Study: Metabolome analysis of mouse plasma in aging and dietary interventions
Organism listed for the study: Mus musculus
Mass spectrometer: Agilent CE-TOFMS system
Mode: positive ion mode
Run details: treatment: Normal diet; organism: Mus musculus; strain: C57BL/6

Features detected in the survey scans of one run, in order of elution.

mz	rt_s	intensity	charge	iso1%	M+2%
66.860	1726	3.6e3	-	-	-
64.016	1726	2.9e3	-	-	-
66.672	1727	4.1e3	-	-	-
68.068	1727	2.6e3	-	-	-
64.980	1727	2.5e3	-	-	-
182.033	1728	3.3e3	-	-	-
67.026	1728	3.3e3	-	-	-
66.780	1729	3.9e3	-	-	-
129.029	1730	8.5e3	-	-	-
369.301	1730	4.8e3	-	-	-
67.370	1730	2.6e3	-	-	-
153.031	1732	7.4e3	-	-	-
135.028	1732	3.5e3	-	-	-
101.009	1732	2.8e3	-	-	-
137.032	1732	2.5e3	-	-	-
165.059	1732	8.3e3	-	-	-
164.985	1732	3.5e3	-	-	-
165.015	1732	3.2e3	-	-	-
163.988	1732	2.8e3	-	-	-
66.029	1734	8.6e3	-	-	-
129.033	1734	6.9e3	-	-	-
67.209	1734	2.9e3	-	-	-
64.019	1736	2.9e3	-	-	-
153.035	1736	7.6e3	-	-	-
162.991	1736	4.4e3	-	-	-
135.024	1736	3.6e3	-	-	-
64.877	1737	2.3e3	-	-	-
68.067	1738	2.8e3	-	-	-
87.081	1738	2.7e3	-	-	-
267.228	1738	2.5e3	-	-	-
84.962	1739	2.8e3	-	-	-
97.203	1739	2.3e3	-	-	-
385.291	1740	2.6e3	-	-	-
68.021	1741	3.8e3	-	-	-
369.295	1742	4.4e3	-	-	-
67.375	1742	2.6e3	-	-	-
129.033	1744	7.6e3	-	-	-
425.212	1744	6.1e3	-	-	-
66.959	1745	3.1e3	-	-	-
67.021	1746	3.3e3	-	-	-
67.304	1747	2.7e3	-	-	-
68.021	1748	4.3e3	-	-	-
66.983	1748	3.1e3	-	-	-
64.975	1748	2.8e3	-	-	-
67.413	1748	2.4e3	-	-	-
153.031	1749	7.2e3	-	-	-
68.997	1749	5.6e3	-	-	-
66.945	1749	3.3e3	-	-	-
116.986	1750	4.0e3	-	-	-
83.149	1750	2.4e3	-	-	-
64.919	1750	2.2e3	-	-	-
93.050	1750	3.7e3	-	-	-
107.073	1750	3.5e3	-	-	-
66.879	1750	3.3e3	-	-	-
66.907	1750	3.2e3	-	-	-
87.080	1750	2.8e3	-	-	-
117.010	1752	2.6e3	-	-	-
64.803	1752	2.2e3	-	-	-
68.018	1754	4.3e3	-	-	-
425.213	1754	6.8e3	-	-	-
68.080	1754	2.7e3	-	-	-
67.446	1754	2.3e3	-	-	-
66.258	1757	7.3e3	-	-	-
267.228	1757	2.6e3	-	-	-
297.239	1758	2.8e3	-	-	-
66.889	1762	3.3e3	-	-	-
67.026	1762	3.0e3	-	-	-
165.007	1763	2.3e3	-	-	-
135.028	1764	3.5e3	-	-	-
153.035	1764	7.0e3	-	-	-
135.024	1765	3.5e3	-	-	-
101.009	1766	2.4e3	-	-	-
87.080	1766	2.3e3	-	-	-
66.277	1767	7.3e3	-	-	-
425.220	1767	6.7e3	-	-	-
66.728	1767	4.0e3	-	-	-
67.262	1767	2.9e3	-	-	-
64.016	1770	3.1e3	-	-	-
457.353	1770	3.1e3	-	-	-
297.239	1770	2.6e3	-	-	-
385.298	1770	2.2e3	-	-	-
67.370	1772	2.4e3	-	-	-
68.022	1772	4.2e3	-	-	-
64.980	1772	2.6e3	-	-	-
164.985	1772	2.4e3	-	-	-
66.629	1773	4.4e3	-	-	-
107.069	1774	3.9e3	-	-	-
67.200	1774	3.2e3	-	-	-
385.291	1774	2.6e3	-	-	-
116.991	1774	5.2e3	-	-	-
135.024	1774	4.0e3	-	-	-
425.213	1776	6.7e3	-	-	-
93.050	1776	3.4e3	-	-	-
107.073	1777	3.4e3	-	-	-
64.975	1777	2.6e3	-	-	-
197.229	1777	2.6e3	-	-	-
67.484	1777	2.2e3	-	-	-
66.658	1778	4.1e3	-	-	-
84.963	1778	2.3e3	-	-	-
429.319	1778	2.3e3	-	-	-
129.033	1778	7.0e3	-	-	-
153.031	1778	7.0e3	-	-	-
93.053	1780	3.4e3	-	-	-
64.020	1780	2.8e3	-	-	-
97.211	1780	2.4e3	-	-	-
107.069	1781	3.7e3	-	-	-
165.058	1782	6.8e3	-	-	-
162.991	1782	4.9e3	-	-	-
297.239	1782	2.9e3	-	-	-
83.149	1783	2.7e3	-	-	-
68.016	1784	3.9e3	-	-	-
182.038	1784	2.9e3	-	-	-
66.860	1784	3.5e3	-	-	-
66.926	1784	3.4e3	-	-	-
64.942	1784	2.3e3	-	-	-
135.028	1785	3.8e3	-	-	-
425.219	1786	6.5e3	-	-	-
66.211	1786	8.4e3	-	-	-
165.063	1786	7.1e3	-	-	-
101.009	1786	2.7e3	-	-	-
129.033	1787	8.6e3	-	-	-
69.000	1788	4.8e3	-	-	-
369.301	1789	4.8e3	-	-	-
116.996	1789	4.6e3	-	-	-
385.298	1789	2.6e3	-	-	-
64.868	1789	2.3e3	-	-	-
65.996	1792	8.9e3	-	-	-
311.260	1792	4.3e3	-	-	-
64.905	1792	2.2e3	-	-	-
129.029	1793	8.3e3	-	-	-
51.106	1793	2.3e3	-	-	-
197.229	1793	2.3e3	-	-	-
107.073	1795	3.7e3	-	-	-
182.033	1796	3.2e3	-	-	-
97.212	1796	2.3e3	-	-	-
153.035	1796	7.3e3	-	-	-
219.055	1796	6.2e3	-	-	-
66.371	1796	6.1e3	-	-	-
84.963	1796	3.6e3	-	-	-
297.239	1796	2.6e3	-	-	-
67.399	1796	2.3e3	-	-	-
182.038	1797	2.8e3	-	-	-
66.230	1798	8.1e3	-	-	-
87.081	1798	2.7e3	-	-	-
93.053	1801	3.1e3	-	-	-
64.016	1801	3.0e3	-	-	-
64.863	1802	2.2e3	-	-	-
64.947	1802	2.2e3	-	-	-
182.033	1803	3.0e3	-	-	-
385.298	1803	2.4e3	1	34	-
67.446	1804	2.4e3	-	-	-
116.986	1806	4.9e3	-	-	-
197.224	1806	2.3e3	-	-	-
87.078	1806	2.7e3	-	-	-
101.009	1806	2.5e3	-	-	-
67.399	1806	2.5e3	-	-	-
64.020	1807	2.7e3	-	-	-
67.436	1808	2.4e3	-	-	-
129.033	1808	7.9e3	-	-	-
67.276	1810	2.7e3	-	-	-
66.479	1810	5.2e3	-	-	-
68.023	1810	4.1e3	-	-	-
67.257	1810	2.6e3	-	-	-
66.259	1811	7.9e3	-	-	-
164.985	1811	2.3e3	-	-	-
66.029	1812	8.6e3	-	-	-
68.020	1812	3.7e3	-	-	-
93.050	1812	3.5e3	-	-	-
83.149	1813	2.7e3	-	-	-
84.960	1814	3.0e3	-	-	-
162.991	1814	5.6e3	-	-	-
66.785	1814	3.5e3	-	-	-
182.038	1815	3.0e3	-	-	-
165.008	1815	2.6e3	-	-	-
425.220	1816	6.5e3	-	-	-
67.323	1816	2.5e3	-	-	-
129.033	1816	7.1e3	-	-	-
135.028	1816	3.4e3	-	-	-
66.936	1816	3.2e3	-	-	-
267.228	1817	2.7e3	-	-	-
64.980	1817	2.6e3	-	-	-
66.681	1818	4.2e3	-	-	-
68.997	1819	6.0e3	-	-	-
66.540	1819	4.9e3	-	-	-
67.138	1820	4.1e3	-	-	-
179.029	1820	3.5e3	-	-	-
67.408	1820	2.4e3	-	-	-
135.028	1821	2.8e3	-	-	-
267.235	1821	2.2e3	-	-	-
297.239	1822	2.6e3	-	-	-
129.029	1823	7.8e3	-	-	-
93.053	1823	3.4e3	-	-	-
87.042	1823	3.4e3	-	-	-
267.229	1823	2.3e3	-	-	-
162.995	1824	3.0e3	-	-	-
67.219	1824	3.0e3	-	-	-
67.243	1824	2.9e3	-	-	-
87.081	1825	2.6e3	-	-	-
66.455	1826	5.7e3	-	-	-
116.996	1827	5.7e3	-	-	-
